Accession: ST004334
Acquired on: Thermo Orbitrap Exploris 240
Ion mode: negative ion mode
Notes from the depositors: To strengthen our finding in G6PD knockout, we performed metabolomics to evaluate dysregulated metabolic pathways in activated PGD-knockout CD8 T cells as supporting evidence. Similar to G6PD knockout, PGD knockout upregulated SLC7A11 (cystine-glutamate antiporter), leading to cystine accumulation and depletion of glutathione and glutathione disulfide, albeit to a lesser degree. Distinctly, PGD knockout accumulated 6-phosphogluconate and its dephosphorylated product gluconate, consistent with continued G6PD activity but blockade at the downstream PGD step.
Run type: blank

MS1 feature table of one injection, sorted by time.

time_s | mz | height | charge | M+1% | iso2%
398 | 132.871 | 5.3e3 | - | - | -
398 | 286.239 | 4.5e3 | - | - | -
398 | 408.854 | 3.9e3 | - | - | -
398 | 201.855 | 3.9e3 | - | - | -
398 | 194.989 | 3.9e3 | - | - | -
398 | 113.061 | 3.8e3 | - | - | -
398 | 341.268 | 3.8e3 | - | - | -
398 | 269.746 | 3.8e3 | - | - | -
398 | 234.158 | 3.2e3 | - | - | -
400 | 139.897 | 6.9e4 | - | - | -
400 | 141.895 | 3.0e4 | - | - | -
400 | 134.973 | 2.1e4 | - | - | -
400 | 81.046 | 1.6e4 | - | - | -
400 | 253.217 | 1.1e4 | - | - | -
400 | 162.903 | 1.1e4 | - | - | -
400 | 106.041 | 9.8e3 | - | - | -
400 | 143.892 | 7.6e3 | - | - | -
400 | 268.851 | 5.8e3 | - | - | -
400 | 161.885 | 5.4e3 | - | - | -
400 | 94.982 | 5.3e3 | - | - | -
400 | 194.082 | 5.2e3 | - | - | -
400 | 164.901 | 5.1e3 | - | - | -
400 | 266.909 | 5.1e3 | - | - | -
400 | 273.886 | 4.3e3 | - | - | -
400 | 313.852 | 3.7e3 | - | - | -
400 | 236.105 | 3.7e3 | - | - | -
402 | 179.919 | 6.4e4 | - | - | -
402 | 163.942 | 3.7e4 | - | - | -
402 | 235.182 | 2.2e4 | - | - | -
402 | 165.940 | 1.7e4 | - | - | -
402 | 417.321 | 1.6e4 | - | - | -
402 | 297.244 | 1.5e4 | - | - | -
402 | 269.212 | 1.3e4 | - | - | -
402 | 264.910 | 8.0e3 | - | - | -
402 | 254.872 | 5.4e3 | - | - | -
402 | 278.934 | 5.0e3 | - | - | -
402 | 242.973 | 3.4e3 | - | - | -
402 | 304.846 | 3.1e3 | - | - | -
404 | 166.062 | 9.5e3 | - | - | -
404 | 299.259 | 6.5e3 | - | - | -
404 | 252.874 | 5.9e3 | - | - | -
404 | 113.024 | 5.7e3 | - | - | -
406 | 301.052 | 8.1e4 | 1 | 6 | 31
406 | 333.156 | 3.9e4 | 1 | 15 | -
406 | 176.984 | 3.5e4 | - | - | -
406 | 179.038 | 2.4e4 | - | - | -
406 | 182.921 | 1.5e4 | - | - | -
406 | 391.196 | 1.3e4 | - | - | -
406 | 253.145 | 1.1e4 | - | - | -
406 | 227.165 | 9.6e3 | - | - | -
406 | 271.228 | 9.0e3 | - | - | -
406 | 276.714 | 7.5e3 | - | - | -
406 | 311.223 | 6.1e3 | - | - | -
406 | 221.082 | 4.3e3 | - | - | -
406 | 242.030 | 4.2e3 | - | - | -
408 | 180.924 | 3.1e4 | - | - | -
408 | 142.988 | 2.1e4 | - | - | -
408 | 266.075 | 1.8e4 | - | - | -
408 | 227.036 | 1.3e4 | - | - | -
408 | 205.054 | 9.5e3 | - | - | -
408 | 347.170 | 8.9e3 | - | - | -
408 | 278.712 | 6.7e3 | - | - | -
408 | 144.985 | 5.5e3 | - | - | -
408 | 283.192 | 5.5e3 | - | - | -
408 | 198.965 | 5.1e3 | - | - | -
408 | 249.018 | 4.9e3 | - | - | -
408 | 225.150 | 4.9e3 | - | - | -
408 | 265.084 | 4.8e3 | - | - | -
410 | 215.015 | 3.2e4 | - | - | -
410 | 167.033 | 3.2e4 | - | - | -
410 | 95.025 | 2.3e4 | - | - | -
410 | 213.150 | 2.2e4 | - | - | -
410 | 289.130 | 1.6e4 | - | - | -
410 | 192.923 | 1.1e4 | - | - | -
410 | 313.239 | 1.1e4 | - | - | -
410 | 169.012 | 9.5e3 | - | - | -
410 | 125.022 | 8.0e3 | - | - | -
410 | 276.937 | 7.8e3 | - | - | -
410 | 351.110 | 6.6e3 | - | - | -
410 | 323.117 | 6.4e3 | - | - | -
410 | 267.748 | 6.2e3 | - | - | -
410 | 194.921 | 6.1e3 | - | - | -
410 | 155.071 | 5.1e3 | - | - | -
410 | 287.187 | 5.0e3 | - | - | -
410 | 251.060 | 4.0e3 | - | - | -
412 | 178.815 | 8.9e4 | - | - | -
412 | 176.817 | 4.7e4 | - | - | -
412 | 180.813 | 3.2e4 | - | - | -
412 | 185.118 | 2.7e4 | - | - | -
412 | 199.134 | 1.7e4 | - | - | -
412 | 83.025 | 1.4e4 | - | - | -
412 | 271.119 | 1.4e4 | - | - | -
412 | 215.165 | 1.2e4 | - | - | -
412 | 130.931 | 1.2e4 | - | - | -
412 | 285.208 | 1.1e4 | - | - | -
412 | 201.113 | 1.1e4 | - | - | -
412 | 217.012 | 1.1e4 | - | - | -
412 | 315.145 | 1.0e4 | - | - | -
412 | 165.056 | 1.0e4 | - | - | -
412 | 211.098 | 8.4e3 | - | - | -
